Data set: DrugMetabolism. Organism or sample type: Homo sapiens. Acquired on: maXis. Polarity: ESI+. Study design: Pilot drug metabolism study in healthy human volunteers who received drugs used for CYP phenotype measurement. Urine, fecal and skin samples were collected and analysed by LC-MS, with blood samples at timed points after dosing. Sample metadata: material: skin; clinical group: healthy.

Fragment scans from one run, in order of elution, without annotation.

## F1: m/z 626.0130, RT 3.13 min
626.0120 143
624.3416 41
624.0312 191
623.3140 20
623.0298 999
622.0284 226
613.3290 25
559.0236 21
542.0073 16
541.0081 45
540.0090 19
456.9911 19
393.9652 25
337.0982 16
289.9516 21
221.1405 26
199.1210 23
177.1131 47
175.0929 18
151.0342 19
133.0836 93
89.0543 56

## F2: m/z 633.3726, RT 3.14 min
633.3728 99
611.3380 79
591.3540 91
409.2438 73
369.2074 72
337.1033 245
323.1823 131
309.1817 79
265.1623 93
221.1374 146
199.1237 101
188.1061 70
181.0836 70
178.1118 80
177.1102 667
175.0940 86
166.0882 96
155.0953 162
134.0881 91
133.0830 999
131.0666 70
89.0550 732

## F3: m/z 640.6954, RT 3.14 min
640.6866 999
639.0245 256
638.6888 245
638.3559 94
637.3329 107
637.2759 138
635.3967 88
632.0529 113
613.3353 124
379.1736 111
323.1860 153
265.1623 101
239.1422 183
221.1348 178
210.1293 172
188.1050 94
177.1093 342
166.0911 254
144.0744 233
133.0823 804
101.0521 90
89.0553 344

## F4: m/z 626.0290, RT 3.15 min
624.3502 27
624.0934 17
624.0353 190
623.2696 15
623.0303 999
622.0319 311
558.0126 18
541.0029 41
540.0073 39
525.2896 23
478.9968 13
477.9841 13
397.1484 12
337.1051 26
313.0948 17
248.9867 14
221.1366 31
177.1107 38
155.0970 24
149.0549 12
133.0825 48
89.0554 41

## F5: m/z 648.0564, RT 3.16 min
646.3613 31
645.0005 29
371.2201 29
338.1107 202
337.1060 999
335.1861 90
327.1984 39
265.1640 29
249.1093 29
243.1488 41
239.1497 40
221.1397 82
177.1104 225
168.1072 58
155.0990 99
146.0925 53
134.0853 35
133.0832 365
117.0930 31
102.0629 61
89.0549 230
87.0381 42

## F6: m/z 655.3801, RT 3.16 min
653.6899 277
653.3555 345
653.2766 101
648.3636 75
636.3398 94
458.7270 86
383.2126 76
351.2118 72
341.1903 85
339.1841 132
339.1131 151
338.1074 926
337.1034 999
276.1530 75
265.1578 76
188.1033 132
184.0736 98
181.0552 86
177.1086 164
166.0863 293
133.0823 451
89.0546 290

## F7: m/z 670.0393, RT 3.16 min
670.0416 999
668.3732 559
668.0338 460
662.7253 125
657.3690 154
627.4653 117
614.3447 114
613.3445 148
437.2428 135
265.1615 252
261.1385 120
243.1522 312
221.1379 320
210.1156 166
177.1079 648
166.1001 128
144.0724 211
133.1104 112
133.0819 921
117.0874 140
89.0532 510
87.0395 198

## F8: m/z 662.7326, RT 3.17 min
661.0312 185
405.2180 121
351.2178 279
351.1784 252
349.1982 146
349.1559 173
337.2043 148
337.1034 427
309.1879 131
265.1642 142
243.1452 130
221.1353 256
199.1249 171
188.1009 115
177.1100 999
155.1010 216
139.0842 113
133.0822 939
125.0535 103
113.0581 99
89.0556 911
87.0388 103

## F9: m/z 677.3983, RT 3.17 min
675.7072 102
657.3710 74
367.2097 98
366.1399 168
365.1352 999
363.1760 90
351.2125 110
338.1024 78
337.1974 121
337.1065 548
221.1395 285
210.1104 79
199.1263 87
178.1064 92
177.1075 391
171.1067 75
146.0894 95
133.0830 467
131.0661 102
99.0405 102
89.0556 384
87.0385 90

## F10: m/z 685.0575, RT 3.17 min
685.0508 742
683.3741 151
683.2544 181
683.0494 582
682.7130 577
613.3199 163
547.3000 193
528.7349 145
459.2809 127
369.1889 130
367.2151 193
367.1430 154
340.1790 133
339.1083 133
265.1610 178
232.1232 187
188.1038 208
177.1123 676
133.0821 999
131.0684 184
89.0567 356
87.0398 139

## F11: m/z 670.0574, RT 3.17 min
668.3988 488
668.3685 394
667.3630 230
667.2325 333
533.6905 197
509.7151 188
500.1846 202
475.1196 263
351.1809 211
321.1139 188
315.8408 230
298.1719 178
279.1982 220
268.1621 300
265.1436 202
177.1093 286
166.0888 408
146.0913 328
133.0829 999
125.0540 197
113.0545 206
89.0562 328

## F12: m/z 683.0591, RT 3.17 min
681.4175 119
681.2036 141
467.2177 102
371.2105 109
369.1931 126
368.2285 104
367.2077 184
367.1709 201
367.1411 233
366.2095 155
366.1410 507
365.1877 271
365.1370 999
338.1091 211
337.1045 694
221.1423 102
199.1257 114
177.1128 536
166.0898 102
145.0851 109
133.0843 415
89.0567 480
